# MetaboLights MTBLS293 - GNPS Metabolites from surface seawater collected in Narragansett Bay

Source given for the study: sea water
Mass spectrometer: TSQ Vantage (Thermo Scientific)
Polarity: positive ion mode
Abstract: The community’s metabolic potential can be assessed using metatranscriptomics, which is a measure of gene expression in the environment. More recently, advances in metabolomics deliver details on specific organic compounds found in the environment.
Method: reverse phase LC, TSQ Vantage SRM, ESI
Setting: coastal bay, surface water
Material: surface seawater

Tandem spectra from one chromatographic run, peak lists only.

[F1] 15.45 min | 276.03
mass/charge  rel_int (%)
143.79  5
187.27  9
194.39  5
208.11  5
215.34  9
216.09  6
219.31  5
229.06  6
230.17  6
233.20  8
234.89  100
257.14  12
258.15  25
259.06  19
261.39  7
276.01  42

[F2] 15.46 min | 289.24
mass/charge  rel_int (%)
109.08  11
144.92  29
147.15  13
166.16  9
179.12  11
183.81  8
189.16  11
215.16  13
228.94  41
231.00  18
233.09  25
239.57  10
243.11  8
247.71  56
253.25  23
264.34  11
271.01  100
271.89  13

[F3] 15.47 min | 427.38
mass/charge  rel_int (%)
128.96  15
251.03  6
269.05  100
287.01  53
367.15  5
380.97  10
391.91  7
409.14  22
409.67  8
418.21  11

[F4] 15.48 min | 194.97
mass/charge  rel_int (%)
57.89  6
88.91  6
133.03  7
134.94  31
138.13  6
148.95  8
151.10  4
153.02  5
153.87  100
163.03  27
176.94  18
195.02  4

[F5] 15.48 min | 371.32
mass/charge  rel_int (%)
111.04  23
129.05  93
146.94  75
163.23  8
191.18  4
240.96  50
259.03  100
271.33  5
309.02  5
310.88  7
329.18  4
332.61  5
336.06  9
352.46  13
353.07  6
353.78  5
355.25  5
371.23  11

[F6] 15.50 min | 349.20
mass/charge  rel_int (%)
149.02  12
153.14  5
183.07  12
191.31  6
204.97  6
207.10  6
219.28  11
229.15  9
238.90  9
260.60  6
261.20  13
286.83  5
292.93  8
295.18  9
313.20  51
328.73  9
331.08  100
340.86  14

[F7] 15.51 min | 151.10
mass/charge  rel_int (%)
88.95  100
95.00  15
106.91  7
108.92  17
109.88  85
123.05  15
127.93  6
130.09  43
133.00  93
137.03  5
139.05  14
150.96  15

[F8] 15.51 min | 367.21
mass/charge  rel_int (%)
179.24  7
209.99  7
237.15  15
245.19  9
251.06  9
253.07  16
257.14  8
287.26  7
305.36  8
307.18  12
313.07  14
321.16  15
331.18  17
335.22  13
339.12  9
340.39  8
349.17  100
350.22  45

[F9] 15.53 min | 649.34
mass/charge  rel_int (%)
341.08  7
363.25  61
450.46  100
480.25  5
487.42  60
508.44  31
530.08  7
531.92  87
533.23  76
563.29  45
581.74  60
590.67  33
595.77  69
611.39  21
631.35  70

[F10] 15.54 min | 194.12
mass/charge  rel_int (%)
57.96  8
99.89  10
134.87  47
138.14  7
149.10  4
152.02  9
152.89  100
170.96  6
176.03  20
177.15  7
194.04  16

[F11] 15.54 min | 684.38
mass/charge  rel_int (%)
297.42  5
323.21  12
429.01  100
439.23  27
461.24  65
543.41  25
630.21  70
665.29  62
667.54  67

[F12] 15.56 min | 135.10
mass/charge  rel_int (%)
72.90  51
88.85  100
107.03  12
116.99  65

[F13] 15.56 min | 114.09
mass/charge  rel_int (%)
67.98  5
68.87  6
72.98  7
78.88  34
93.37  100
95.96  37
96.96  16
102.30  22
113.91  51

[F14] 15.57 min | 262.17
mass/charge  rel_int (%)
183.09  4
219.07  6
219.98  59
220.97  9
244.38  13
245.05  100
262.21  12

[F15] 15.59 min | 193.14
mass/charge  rel_int (%)
116.98  15
133.08  5
151.12  6
151.91  100
175.05  29
175.83  5

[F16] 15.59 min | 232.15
mass/charge  rel_int (%)
88.90  21
106.97  100
133.09  7
136.09  5
144.20  6
170.08  56
173.05  7
174.14  38
189.98  7
190.85  11
209.10  5
214.10  28
215.13  69
231.96  18

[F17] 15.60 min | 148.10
mass/charge  rel_int (%)
68.06  24
68.86  6
71.78  6
77.68  18
87.08  3
102.20  7
106.91  5
120.03  24
127.23  64
130.06  18
135.48  32
148.03  100

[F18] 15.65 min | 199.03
mass/charge  rel_int (%)
68.84  29
71.98  12
78.95  15
80.94  37
82.94  61
92.96  27
95.06  29
96.98  55
99.95  24
106.96  38
111.01  21
114.06  22
120.99  29
125.00  16
128.00  21
157.91  27
181.03  37
199.15  100

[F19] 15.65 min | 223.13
mass/charge  rel_int (%)
147.06  10
163.05  89
164.93  10
166.91  15
176.95  100
179.13  4
181.16  19
181.99  11
195.03  11
201.77  8
202.58  4
205.09  57
206.13  5
211.32  6
223.16  9

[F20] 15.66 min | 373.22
mass/charge  rel_int (%)
146.96  10
203.22  4
218.10  3
245.19  6
255.21  7
260.20  3
273.16  12
305.03  5
313.25  81
314.14  7
315.18  4
326.92  8
328.27  5
336.91  17
355.29  19
364.89  3
373.22  100

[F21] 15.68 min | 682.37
mass/charge  rel_int (%)
241.01  92
251.17  9
456.45  59
483.20  73
624.66  48
625.38  50
664.46  24
666.21  100

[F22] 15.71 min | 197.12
mass/charge  rel_int (%)
135.01  57
161.02  12
179.04  100

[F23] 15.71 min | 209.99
mass/charge  rel_int (%)
96.86  5
127.12  37
149.89  7
153.11  6
154.01  6
167.14  7
168.85  100
173.69  62
177.07  9
191.25  7
192.05  23
193.31  10
194.12  10
197.87  8
210.17  23

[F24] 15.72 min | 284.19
mass/charge  rel_int (%)
135.15  7
151.16  4
179.09  17
185.25  3
198.03  3
200.15  4
201.16  8
202.06  3
225.99  8
239.15  5
240.06  4
243.15  7
244.11  5
248.28  6
252.17  10
266.12  9
266.87  10
284.18  100

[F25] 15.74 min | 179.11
mass/charge  rel_int (%)
82.98  11
90.98  10
95.00  5
105.02  7
108.97  9
118.93  22
120.93  100
133.14  17
137.00  74
150.98  5
161.04  25
179.06  6

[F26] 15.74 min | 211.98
mass/charge  rel_int (%)
93.92  32
119.12  12
125.15  10
133.13  7
152.28  15
154.88  7
166.19  21
167.18  10
170.08  31
170.99  100
173.84  20
176.00  7
183.16  6
194.14  66
195.11  34
197.27  13
202.66  8
212.02  95

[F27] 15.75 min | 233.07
mass/charge  rel_int (%)
154.91  21
172.97  5
191.09  6
200.95  100
214.97  5
215.96  5
219.08  4
233.00  52

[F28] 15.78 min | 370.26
mass/charge  rel_int (%)
161.05  7
238.77  8
283.17  10
289.18  10
299.13  30
306.32  8
311.29  34
317.13  100
320.97  7
325.20  7
326.06  8
326.92  9
327.99  19
328.85  6
334.96  6
352.28  55
353.13  41
370.49  13

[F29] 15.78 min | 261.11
mass/charge  rel_int (%)
179.02  24
201.05  31
219.03  100
243.16  6

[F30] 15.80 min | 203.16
mass/charge  rel_int (%)
94.89  10
96.85  5
125.01  14
134.99  5
142.95  7
147.00  11
157.17  14
159.18  6
161.06  29
163.99  12
170.89  16
175.25  20
185.12  100
186.15  7
188.07  7
191.10  6
199.64  5
203.06  27

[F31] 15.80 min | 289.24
mass/charge  rel_int (%)
109.01  33
124.94  6
145.15  7
168.91  11
189.05  14
205.14  6
210.95  10
214.87  14
227.70  7
229.23  9
231.22  57
233.08  11
243.17  7
247.29  35
247.97  32
253.18  10
271.09  100
274.27  6

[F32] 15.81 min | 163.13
mass/charge  rel_int (%)
73.09  6
88.94  34
90.97  17
101.07  7
106.96  100
120.90  90
121.92  48
132.94  9
135.11  10
135.91  6
139.86  8
145.02  45
163.05  52

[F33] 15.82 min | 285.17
mass/charge  rel_int (%)
193.15  5
219.21  7
239.38  5
240.36  6
243.15  4
249.15  12
253.21  5
256.84  5
267.02  100
285.35  11

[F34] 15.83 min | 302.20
mass/charge  rel_int (%)
240.16  100
241.38  19
256.13  7
283.92  6
284.89  85
302.20  8

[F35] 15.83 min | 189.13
mass/charge  rel_int (%)
118.96  7
133.10  5
143.00  5
145.05  29
147.04  59
147.94  11
156.01  4
156.96  29
159.07  13
161.17  4
171.04  100
174.20  4
189.12  12

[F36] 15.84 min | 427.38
mass/charge  rel_int (%)
128.83  40
141.00  8
146.99  5
148.67  5
231.24  5
269.01  100
287.12  49
297.14  5
328.04  8
337.69  4
364.18  4
380.96  5
391.17  11
408.91  11

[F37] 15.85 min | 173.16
mass/charge  rel_int (%)
56.91  9
99.86  11
117.06  14
130.06  100
131.89  74
145.01  4
155.02  11
156.05  37
173.08  38

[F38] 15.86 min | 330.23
mass/charge  rel_int (%)
249.07  12
266.38  5
266.95  100
285.00  42
312.98  5

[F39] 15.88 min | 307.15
mass/charge  rel_int (%)
109.14  4
145.02  5
173.10  5
216.66  5
219.16  4
227.01  4
253.35  4
265.06  7
271.07  7
289.01  100
289.90  50
307.18  13

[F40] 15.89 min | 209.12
mass/charge  rel_int (%)
102.94  6
127.09  53
131.17  7
150.21  5
153.15  5
163.01  12
165.14  6
167.06  15
168.01  4
173.12  12
177.14  5
181.11  15
191.00  100
209.15  69

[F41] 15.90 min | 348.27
mass/charge  rel_int (%)
155.02  35
172.92  97
179.23  7
185.10  9
192.99  8
195.03  19
204.15  10
212.13  7
213.00  100
226.00  7
277.07  8
295.28  54
306.17  7
312.52  57
313.18  39
319.89  8
330.18  17
331.14  10

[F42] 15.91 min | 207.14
mass/charge  rel_int (%)
109.06  9
118.90  4
122.96  71
131.12  4
137.08  9
145.00  11
147.06  64
149.07  16
150.92  11
161.02  16
165.00  9
166.07  5
171.15  16
186.04  5
188.99  100
207.15  6

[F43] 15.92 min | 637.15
mass/charge  rel_int (%)
183.91  54
272.91  24
287.04  97
320.45  42
333.47  39
350.86  100
370.90  28
419.16  22
421.30  32
509.59  24
565.49  20
579.28  75
600.15  78
601.04  41
605.20  51
618.04  42
618.93  28
619.45  29

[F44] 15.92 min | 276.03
mass/charge  rel_int (%)
130.99  10
141.09  5
165.37  5
197.09  21
215.24  13
216.04  6
217.28  5
219.28  26
234.85  100
240.00  9
248.09  16
252.95  18
257.26  46
258.05  49
261.17  12
274.07  6
276.32  23

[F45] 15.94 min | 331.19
mass/charge  rel_int (%)
109.11  7
123.10  10
132.97  7
150.99  100
175.10  5
245.06  5
247.15  9
253.42  4
257.14  5
271.13  28
275.12  5
286.06  6
295.32  23
313.11  50

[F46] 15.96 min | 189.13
mass/charge  rel_int (%)
117.91  4
145.01  14
146.26  11
148.04  29
148.88  57
156.85  7
158.02  6
159.89  6
162.19  8
172.04  100
172.99  12

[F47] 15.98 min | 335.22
mass/charge  rel_int (%)
149.15  7
196.88  4
205.07  20
222.80  17
243.10  7
259.24  7
263.23  7
286.34  10
288.87  8
293.12  10
299.41  11
315.16  15
317.18  100

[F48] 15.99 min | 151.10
mass/charge  rel_int (%)
62.92  6
88.96  100
106.92  10
108.88  7
109.90  31
123.01  6
130.18  29
132.93  56
139.06  11

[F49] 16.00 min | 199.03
mass/charge  rel_int (%)
66.86  14
68.89  37
80.90  33
82.90  71
85.88  14
92.96  32
95.02  41
97.01  74
99.92  26
106.93  41
110.95  32
114.03  27
120.95  39
128.05  20
157.99  69
180.05  21
181.00  46
199.13  100

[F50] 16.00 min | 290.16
mass/charge  rel_int (%)
212.90  100
244.03  20
245.14  75
248.01  4
271.06  6
271.93  11
272.71  45
290.09  7

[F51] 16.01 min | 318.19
mass/charge  rel_int (%)
152.25  6
186.22  6
205.85  5
208.17  9
209.21  12
213.05  8
228.07  6
236.30  7
245.11  8
246.23  18
264.29  13
272.94  34
282.17  33
283.15  5
294.51  5
300.21  100
301.01  33
318.07  5

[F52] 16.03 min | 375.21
mass/charge  rel_int (%)
181.13  5
208.06  4
253.15  8
258.08  7
259.24  21
260.01  5
271.08  8
293.38  5
299.10  13
300.80  10
311.77  6
317.17  7
321.18  7
329.02  21
356.15  9
357.17  100
357.73  6
358.37  9

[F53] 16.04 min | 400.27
mass/charge  rel_int (%)
143.11  15
187.24  19
211.00  8
215.08  8
231.20  14
241.07  9
261.21  10
279.18  18
291.33  18
297.18  14
315.06  16
329.13  44
340.32  8
347.13  100
365.19  60
382.07  40
383.06  16
391.01  31

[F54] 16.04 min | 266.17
mass/charge  rel_int (%)
87.12  13
121.15  22
159.88  20
179.07  25
186.01  8
194.85  12
210.15  13
215.83  12
221.01  27
224.02  19
225.02  47
231.24  18
237.44  13
238.15  9
245.31  14
248.14  100
249.02  49
266.21  72

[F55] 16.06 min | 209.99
mass/charge  rel_int (%)
114.10  10
127.05  58
148.23  5
150.16  12
153.33  5
164.11  5
166.99  17
168.76  100
173.31  18
174.04  25
177.05  7
182.21  5
186.94  7
191.11  35
192.08  21
193.05  18
194.16  32
210.09  62

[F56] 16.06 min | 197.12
mass/charge  rel_int (%)
106.99  6
121.02  5
135.02  56
155.99  5
161.05  17
169.27  5
176.23  5
179.02  100
187.68  6
197.18  4

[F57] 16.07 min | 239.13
mass/charge  rel_int (%)
97.08  5
133.13  7
161.19  7
163.07  100
179.09  46
189.12  7
193.17  20
194.91  7
196.90  13
202.87  18
203.52  9
216.12  4
218.01  6
221.05  62
239.12  9

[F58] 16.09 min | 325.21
mass/charge  rel_int (%)
268.11  26
269.09  100
307.16  21
325.20  8

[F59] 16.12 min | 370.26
mass/charge  rel_int (%)
219.26  7
236.86  16
259.19  7
263.22  7
281.22  19
299.13  67
316.59  5
317.15  100
335.04  68
352.06  16

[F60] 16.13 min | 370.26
mass/charge  rel_int (%)
110.84  9
128.99  63
147.12  54
184.19  14
220.22  18
237.19  10
238.07  10
259.04  72
282.18  25
285.11  9
299.25  14
300.19  93
318.08  100
329.34  10
330.15  10
335.08  19
335.91  96
353.16  58

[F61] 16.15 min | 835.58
mass/charge  rel_int (%)
540.33  6
562.92  6
592.29  11
737.03  37
783.37  43
799.99  100
818.19  49

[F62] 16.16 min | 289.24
mass/charge  rel_int (%)
108.96  19
144.96  11
195.08  17
220.87  17
226.26  11
227.18  11
228.41  19
229.11  26
231.10  29
233.12  42
243.26  15
244.18  11
247.17  9
247.76  72
253.27  13
261.16  65
271.21  100
277.82  7

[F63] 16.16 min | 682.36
mass/charge  rel_int (%)
209.13  58
323.30  26
329.28  100
357.84  37
435.54  70
451.20  26
472.11  30
484.78  33
503.08  36
512.37  33
526.38  19
537.92  28
614.63  27
623.39  52
629.62  94
639.30  17
645.03  25
666.91  58

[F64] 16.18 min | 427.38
mass/charge  rel_int (%)
128.87  29
181.40  8
239.20  4
259.40  7
269.04  100
287.10  50
324.18  4
349.04  12
357.26  6
366.45  6
368.97  11
384.39  4
391.20  13
409.18  7
410.46  6

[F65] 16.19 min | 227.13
mass/charge  rel_int (%)
94.83  4
96.93  4
100.20  8
113.06  6
140.89  25
158.95  15
166.98  9
169.05  20
171.02  10
181.02  7
191.13  7
195.08  4
199.10  6
206.59  5
209.06  100
217.92  5
227.08  51

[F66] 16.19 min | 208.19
mass/charge  rel_int (%)
136.16  4
148.15  5
149.05  24
162.06  4
166.88  52
176.16  5
180.04  11
187.48  14
190.04  22
191.17  100
207.84  8

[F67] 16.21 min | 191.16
mass/charge  rel_int (%)
88.87  26
106.93  98
149.90  100
173.06  6

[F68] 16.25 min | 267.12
mass/charge  rel_int (%)
95.00  7
150.29  6
150.96  5
154.98  7
161.15  7
183.12  13
191.12  5
195.18  7
203.06  5
205.12  11
207.23  22
212.98  5
225.83  23
229.15  5
230.89  5
246.55  6
249.06  100
267.14  38

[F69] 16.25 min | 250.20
mass/charge  rel_int (%)
121.08  33
148.91  16
168.07  45
176.16  18
190.03  8
193.07  26
200.03  9
204.28  9
206.34  39
207.12  8
208.91  64
217.48  31
218.13  34
222.08  13
229.56  22
232.10  39
233.10  28
250.16  100

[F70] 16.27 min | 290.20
mass/charge  rel_int (%)
130.70  16
145.12  20
151.13  14
157.05  32
163.00  17
185.03  10
191.15  10
227.26  20
235.14  15
245.08  10
246.12  36
249.80  23
252.12  21
255.14  20
259.32  11
260.92  10
273.05  100
282.21  10

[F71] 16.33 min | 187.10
mass/charge  rel_int (%)
100.90  15
110.88  100
128.91  41
145.88  5
154.98  6
168.99  32

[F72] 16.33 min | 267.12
mass/charge  rel_int (%)
89.09  17
136.01  20
156.92  14
184.16  12
186.28  11
191.34  12
212.14  26
221.91  19
223.07  39
225.98  14
226.93  31
240.23  20
247.32  11
248.97  12
249.72  17
250.33  100
250.95  11
267.29  14

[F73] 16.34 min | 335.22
mass/charge  rel_int (%)
148.86  10
197.10  9
203.19  6
204.93  8
223.00  6
226.23  4
235.20  4
245.30  5
263.29  5
265.10  6
271.34  12
275.20  5
287.09  7
289.29  14
298.70  5
299.25  31
317.10  100

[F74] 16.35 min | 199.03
mass/charge  rel_int (%)
68.96  24
80.89  42
82.96  61
92.96  26
94.94  32
96.97  56
99.90  20
106.92  29
108.94  12
111.11  12
114.06  17
120.96  23
125.02  17
157.87  66
163.13  13
180.17  11
181.17  18
199.13  100
